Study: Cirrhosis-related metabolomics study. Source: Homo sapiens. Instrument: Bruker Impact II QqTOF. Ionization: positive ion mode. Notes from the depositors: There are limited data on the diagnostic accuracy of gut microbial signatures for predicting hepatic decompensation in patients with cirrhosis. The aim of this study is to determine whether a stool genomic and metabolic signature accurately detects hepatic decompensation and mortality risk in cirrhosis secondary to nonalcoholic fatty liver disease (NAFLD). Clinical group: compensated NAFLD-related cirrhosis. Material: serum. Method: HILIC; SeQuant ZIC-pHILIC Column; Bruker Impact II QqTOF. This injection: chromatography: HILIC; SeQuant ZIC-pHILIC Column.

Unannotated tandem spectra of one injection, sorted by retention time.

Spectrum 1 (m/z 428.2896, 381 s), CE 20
71.0883	9
95.0894	9
98.9874	13
155.0149	51
173.0256	9
239.2422	9
313.2804	100
314.2834	20
393.2469	91
394.2502	19

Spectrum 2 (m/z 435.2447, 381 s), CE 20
98.9877	26
109.1041	20
155.0156	100
263.2433	32
337.2819	64
339.2953	66
417.2516	32
419.2631	50

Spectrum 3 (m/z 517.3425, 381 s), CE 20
86.1002	4
104.1105	100
184.0782	100
258.1155	3
459.2583	7
502.3381	10

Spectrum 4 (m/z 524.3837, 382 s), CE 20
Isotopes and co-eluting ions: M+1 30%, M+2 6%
86.0998	3
104.1106	65
105.1139	4
184.0783	100
185.0820	5
506.3689	4
522.3644	33
524.3795	75

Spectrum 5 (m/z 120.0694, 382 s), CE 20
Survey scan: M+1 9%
120.0699	100

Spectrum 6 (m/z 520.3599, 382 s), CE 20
86.0998	3
104.1105	75
105.1138	2
184.0783	100
185.0816	3
258.1161	2
504.3542	4
506.3691	3

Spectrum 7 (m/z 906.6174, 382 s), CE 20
496.3479	100
497.3517	27
498.3554	5

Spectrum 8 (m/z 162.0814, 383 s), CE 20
100.0794	100

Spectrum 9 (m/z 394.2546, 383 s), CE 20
71.0884	25
98.9879	19
155.0156	100

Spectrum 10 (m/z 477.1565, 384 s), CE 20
98.9879	55
104.1108	53
155.0143	31
173.0266	44
203.1843	32
269.2331	42
287.2429	100
361.2819	85
441.2477	33
459.2578	33

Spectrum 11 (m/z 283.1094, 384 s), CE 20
151.0657	100

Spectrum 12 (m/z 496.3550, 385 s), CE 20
86.0993	3
104.1103	58
105.1136	3
184.0779	100
185.0815	5
478.3372	5

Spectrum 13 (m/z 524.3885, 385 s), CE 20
86.0997	3
104.1104	67
105.1139	4
184.0782	100
185.0818	6
506.3685	4
522.3632	33

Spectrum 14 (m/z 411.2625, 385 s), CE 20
155.0152	87
184.0791	29
239.2426	34
313.2808	100
393.2481	77

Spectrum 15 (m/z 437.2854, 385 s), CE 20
98.9875	46
155.0146	100
173.0252	33
263.2417	34
265.2595	32
337.2800	62
339.2952	71
419.2597	47

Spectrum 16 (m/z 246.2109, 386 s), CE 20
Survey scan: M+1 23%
88.0795	40
246.2101	100

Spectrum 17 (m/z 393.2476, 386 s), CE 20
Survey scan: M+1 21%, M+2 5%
71.0889	20
155.0148	100
239.2418	29

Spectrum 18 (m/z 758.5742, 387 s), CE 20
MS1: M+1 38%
184.0786	100
758.5808	79

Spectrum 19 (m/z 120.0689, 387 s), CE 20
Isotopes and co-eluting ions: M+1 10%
120.0690	100

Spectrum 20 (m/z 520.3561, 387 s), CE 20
86.0997	3
104.1105	76
105.1140	2
184.0783	100
185.0818	2
258.1163	2
504.3547	4
506.3683	3

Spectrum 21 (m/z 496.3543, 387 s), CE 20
86.0995	3
104.1104	57
105.1140	3
184.0781	100
185.0817	5
478.3374	4
496.3478	80

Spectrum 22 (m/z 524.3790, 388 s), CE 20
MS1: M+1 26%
86.0994	3
104.1104	67
105.1139	3
184.0780	100
185.0816	5
506.3674	4
522.3640	33
524.3786	77

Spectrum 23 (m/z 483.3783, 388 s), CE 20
86.0994	6
104.1105	100
105.1141	5
125.0038	4
184.0777	30
341.3101	6
464.3220	4
481.3563	11

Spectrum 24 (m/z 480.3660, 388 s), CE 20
86.0998	9
104.1106	100
105.1146	5
125.0050	4
181.0307	3
184.0784	31
339.2959	3
341.3137	5
363.2959	4
464.3208	3

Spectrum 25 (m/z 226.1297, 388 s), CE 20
85.0314	100

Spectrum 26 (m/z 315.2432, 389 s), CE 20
313.2793	100

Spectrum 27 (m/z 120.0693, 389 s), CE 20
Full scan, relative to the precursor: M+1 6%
120.0693	100

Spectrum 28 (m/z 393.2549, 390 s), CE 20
98.9875	26
155.0150	100
393.2492	20

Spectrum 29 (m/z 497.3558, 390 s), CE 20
86.0994	3
104.1103	58
105.1137	3
184.0780	100
185.0813	5
478.3365	4
497.3510	22

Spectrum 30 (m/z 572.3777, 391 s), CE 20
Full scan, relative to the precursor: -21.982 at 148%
104.1112	63
184.0779	73
570.3632	100
572.3770	66

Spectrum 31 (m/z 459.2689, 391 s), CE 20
155.0163	60
287.2418	74
342.3154	100
361.2821	75

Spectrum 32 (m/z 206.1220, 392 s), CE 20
206.1226	100

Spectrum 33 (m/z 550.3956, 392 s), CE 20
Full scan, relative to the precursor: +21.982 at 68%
104.1105	74
184.0783	80
496.3455	40
548.3791	64
550.3945	100

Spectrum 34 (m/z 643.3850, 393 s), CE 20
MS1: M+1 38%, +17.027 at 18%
414.3055	100
415.3085	35
432.3169	77
433.3217	31
450.3254	31
626.3601	41
643.3893	60

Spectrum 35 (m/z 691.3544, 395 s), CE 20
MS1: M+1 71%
184.0775	100
462.2739	37
480.2809	45
518.3270	47
689.5701	42

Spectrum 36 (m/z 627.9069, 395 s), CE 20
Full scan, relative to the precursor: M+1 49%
414.3066	100

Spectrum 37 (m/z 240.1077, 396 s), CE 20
240.1071	100

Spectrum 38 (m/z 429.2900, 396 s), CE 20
71.0882	8
95.0888	8
98.9875	14
155.0147	50
173.0248	7
239.2428	11
313.2793	100
314.2835	17
393.2471	87
394.2503	20

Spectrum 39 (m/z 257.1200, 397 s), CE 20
108.0485	61
125.0747	75
240.0917	41
257.1183	100

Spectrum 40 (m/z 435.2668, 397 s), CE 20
95.0897	29
155.0141	100
173.0259	26
263.2427	40
337.2773	72
339.2951	72
417.2475	31
419.2616	48

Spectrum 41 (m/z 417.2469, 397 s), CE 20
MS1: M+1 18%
155.0151	89
257.0040	100
259.0011	41

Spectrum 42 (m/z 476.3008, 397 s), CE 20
98.9880	36
155.0148	31
173.0263	42
203.1845	23
269.2317	38
287.2434	100
361.2806	74
363.2958	26
441.2488	37
459.2593	37

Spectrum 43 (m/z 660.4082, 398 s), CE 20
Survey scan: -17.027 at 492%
431.3221	100
660.4052	55

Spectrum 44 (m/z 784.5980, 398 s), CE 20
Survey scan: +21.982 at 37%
184.0780	100
782.5820	75
784.5944	56

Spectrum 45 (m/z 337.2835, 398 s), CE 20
337.2802	100

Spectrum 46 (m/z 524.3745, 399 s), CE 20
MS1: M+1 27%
86.0995	2
104.1104	66
105.1141	3
184.0782	100
185.0816	5
258.1159	2
506.3687	4
522.3634	34
524.3790	77

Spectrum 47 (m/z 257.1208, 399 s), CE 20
108.0479	43
125.0752	40
240.0927	29
257.1183	100

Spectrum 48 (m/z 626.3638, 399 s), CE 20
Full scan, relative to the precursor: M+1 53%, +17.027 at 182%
414.3058	100
415.3117	36
450.3318	32
626.3608	43

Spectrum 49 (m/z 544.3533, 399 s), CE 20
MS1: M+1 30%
86.1006	4
104.1106	60
105.1128	2
184.0787	56
526.3351	6
542.3293	3
544.3492	100

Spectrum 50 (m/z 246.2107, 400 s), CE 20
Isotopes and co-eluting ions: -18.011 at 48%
246.2115	100

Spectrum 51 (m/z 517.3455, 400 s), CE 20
86.0996	8
104.1108	98
184.0786	100
459.2564	12
502.3404	11
509.8351	4

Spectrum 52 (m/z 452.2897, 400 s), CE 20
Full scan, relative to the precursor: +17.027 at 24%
95.0891	20
98.9876	28
155.0147	96
173.0253	26
263.2421	40
337.2806	100
338.2836	27
339.2958	91
417.2465	49
419.2635	70

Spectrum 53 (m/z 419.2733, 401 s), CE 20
155.0140	49
257.0049	100
259.0045	56

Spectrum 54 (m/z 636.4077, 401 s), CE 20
627.9089	100

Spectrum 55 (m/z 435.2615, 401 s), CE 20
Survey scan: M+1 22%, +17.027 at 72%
95.0896	24
98.9875	27
155.0146	77
173.0260	26
263.2429	35
337.2794	100
339.2957	65
419.2653	49

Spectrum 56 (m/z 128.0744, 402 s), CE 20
73.0668	100

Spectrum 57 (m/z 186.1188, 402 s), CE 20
128.0747	100

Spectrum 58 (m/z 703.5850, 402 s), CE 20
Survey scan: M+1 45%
184.0783	100
185.0823	6
701.5681	15
703.5844	48

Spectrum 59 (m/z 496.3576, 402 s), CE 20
86.0994	3
104.1103	60
105.1139	3
184.0780	100
185.0814	5
478.3364	5

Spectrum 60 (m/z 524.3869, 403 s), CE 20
86.0993	3
104.1105	69
105.1141	4
184.0782	100
185.0811	6
506.3677	4
522.3640	34
524.3793	83
